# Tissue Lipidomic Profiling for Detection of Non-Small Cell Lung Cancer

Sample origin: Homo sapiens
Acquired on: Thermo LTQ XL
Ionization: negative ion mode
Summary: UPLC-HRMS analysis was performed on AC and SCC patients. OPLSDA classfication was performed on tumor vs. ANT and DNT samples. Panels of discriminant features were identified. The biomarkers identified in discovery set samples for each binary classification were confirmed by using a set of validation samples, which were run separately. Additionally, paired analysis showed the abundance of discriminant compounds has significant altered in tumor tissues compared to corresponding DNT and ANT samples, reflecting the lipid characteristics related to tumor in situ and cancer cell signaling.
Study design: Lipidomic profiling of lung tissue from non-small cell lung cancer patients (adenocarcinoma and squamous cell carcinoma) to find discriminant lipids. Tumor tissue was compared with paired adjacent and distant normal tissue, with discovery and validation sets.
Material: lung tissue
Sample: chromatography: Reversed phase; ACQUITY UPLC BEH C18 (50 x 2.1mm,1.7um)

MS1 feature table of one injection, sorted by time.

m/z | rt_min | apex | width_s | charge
168.9884 | 5.61 | 4.9e4 | 15 | -
200.0822 | 5.61 | 4.7e4 | 27 | -
155.8730 | 5.61 | 4.6e4 | 13 | -
192.0405 | 5.61 | 4.3e4 | 10 | -
788.5487 | 5.63 | 3.2e5 | 14 | 1
165.9050 | 5.63 | 1.0e5 | 31 | -
117.0194 | 5.63 | 7.1e4 | 8 | -
125.0231 | 5.63 | 5.9e4 | 42 | -
152.9770 | 5.63 | 5.3e4 | 18 | -
212.0823 | 5.63 | 4.4e4 | 21 | -
118.0397 | 5.65 | 1.7e5 | 154 | -
862.5471 | 5.65 | 1.1e5 | 29 | 1
834.5667 | 5.65 | 1.0e5 | 17 | -
1087.6203 | 5.65 | 7.6e4 | 17 | -
724.9105 | 5.65 | 4.8e4 | 24 | -
738.5087 | 5.67 | 5.0e5 | 29 | 1
240.9265 | 5.67 | 5.2e4 | 19 | -
266.0395 | 5.67 | 4.6e4 | 21 | -
163.9072 | 5.69 | 1.9e5 | 31 | -
918.5480 | 5.69 | 1.6e5 | 12 | 1
808.5502 | 5.69 | 1.0e5 | 19 | 1
790.5472 | 5.69 | 5.5e4 | 9 | -
146.0712 | 5.69 | 5.2e4 | 17 | -
240.0523 | 5.69 | 5.1e4 | 19 | -
1068.6703 | 5.71 | 1.8e5 | 13 | 1
159.0665 | 5.71 | 1.3e5 | 51 | -
840.5331 | 5.71 | 6.3e4 | 8 | -
867.5491 | 5.71 | 5.7e4 | 18 | -
171.0554 | 5.71 | 5.4e4 | 30 | -
700.9081 | 5.71 | 5.1e4 | 19 | -
367.2643 | 5.73 | 9.7e4 | 22 | -
170.0714 | 5.73 | 8.9e4 | 39 | -
257.8419 | 5.73 | 5.6e4 | 19 | -
331.0662 | 5.73 | 5.5e4 | 27 | -
125.0343 | 5.73 | 4.9e4 | 31 | -
397.3688 | 5.73 | 4.8e4 | 5 | -
103.0386 | 5.73 | 4.6e4 | 11 | -
117.0185 | 5.76 | 8.2e4 | 24 | -
221.1541 | 5.76 | 5.8e4 | 27 | -
1113.6351 | 5.76 | 4.8e4 | 9 | -
876.5769 | 5.78 | 4.2e5 | 17 | 1
198.0665 | 5.78 | 9.2e4 | 35 | -
154.9726 | 5.78 | 7.3e4 | 20 | -
118.9912 | 5.78 | 5.4e4 | 44 | -
648.9143 | 5.78 | 4.7e4 | 7 | -
239.0281 | 5.81 | 2.0e5 | 34 | -
547.1463 | 5.81 | 8.6e4 | 35 | -
389.1194 | 5.81 | 7.3e4 | 42 | -
902.5913 | 5.81 | 6.2e4 | 18 | -
343.1138 | 5.81 | 5.4e4 | 36 | -
130.0497 | 5.83 | 7.4e4 | 70 | -
697.5263 | 5.83 | 6.3e4 | 22 | -
295.2278 | 5.83 | 4.7e4 | 28 | -
836.5813 | 5.85 | 1.7e5 | 24 | 1
776.5219 | 5.85 | 1.6e5 | 10 | 1
814.5632 | 5.85 | 9.3e4 | 20 | -
573.4754 | 5.85 | 6.7e4 | 6 | -
636.3868 | 5.85 | 6.7e4 | 15 | -
887.5565 | 5.85 | 6.4e4 | 15 | -
920.5891 | 5.85 | 5.0e4 | 6 | -
1175.7796 | 5.85 | 4.8e4 | 9 | -
821.5341 | 5.87 | 4.3e5 | 15 | 1
784.5136 | 5.87 | 3.5e5 | 15 | 1
235.0626 | 5.87 | 3.1e5 | 26 | -
885.5485 | 5.87 | 2.8e5 | 19 | -
768.5182 | 5.87 | 6.3e4 | 20 | -
793.5014 | 5.87 | 4.9e4 | 8 | -
154.0134 | 5.87 | 4.2e4 | 10 | -
871.5339 | 5.89 | 5.3e5 | 11 | 1
593.4905 | 5.89 | 3.7e5 | 10 | -
823.5493 | 5.89 | 3.2e5 | 10 | -
843.5408 | 5.89 | 1.8e5 | 13 | -
802.5389 | 5.89 | 1.7e5 | 10 | 1
508.4731 | 5.89 | 1.3e5 | 10 | 1
780.5183 | 5.89 | 1.2e5 | 11 | 1
721.5291 | 5.89 | 1.1e5 | 16 | 1
806.5345 | 5.89 | 9.1e4 | 17 | -
772.5715 | 5.89 | 6.3e4 | 8 | -
744.4967 | 5.89 | 5.9e4 | 11 | -
310.1315 | 5.89 | 5.9e4 | 20 | -
798.5353 | 5.91 | 1.3e5 | 28 | -
818.5232 | 5.91 | 1.1e5 | 25 | 1
219.0412 | 5.91 | 9.4e4 | 48 | -
713.4963 | 5.91 | 5.7e4 | 10 | -
115.0387 | 5.91 | 5.5e4 | 80 | -
698.5354 | 5.91 | 4.3e4 | 7 | -
782.5344 | 5.93 | 3.6e5 | 13 | 1
737.5379 | 5.93 | 3.2e5 | 17 | 1
764.5572 | 5.93 | 2.5e5 | 15 | 1
791.5921 | 5.93 | 1.7e5 | 11 | 1
186.8930 | 5.93 | 1.3e5 | 13 | -
598.5055 | 5.93 | 1.3e5 | 6 | -
732.4975 | 5.93 | 9.1e4 | 8 | -
1089.6842 | 5.93 | 8.8e4 | 17 | 1
798.5676 | 5.93 | 8.5e4 | 11 | 1
684.5037 | 5.93 | 8.0e4 | 11 | -
831.5811 | 5.93 | 6.4e4 | 8 | -
811.5693 | 5.93 | 6.3e4 | 29 | -
666.0595 | 5.93 | 6.1e4 | 12 | -
187.1437 | 5.93 | 6.1e4 | 13 | -
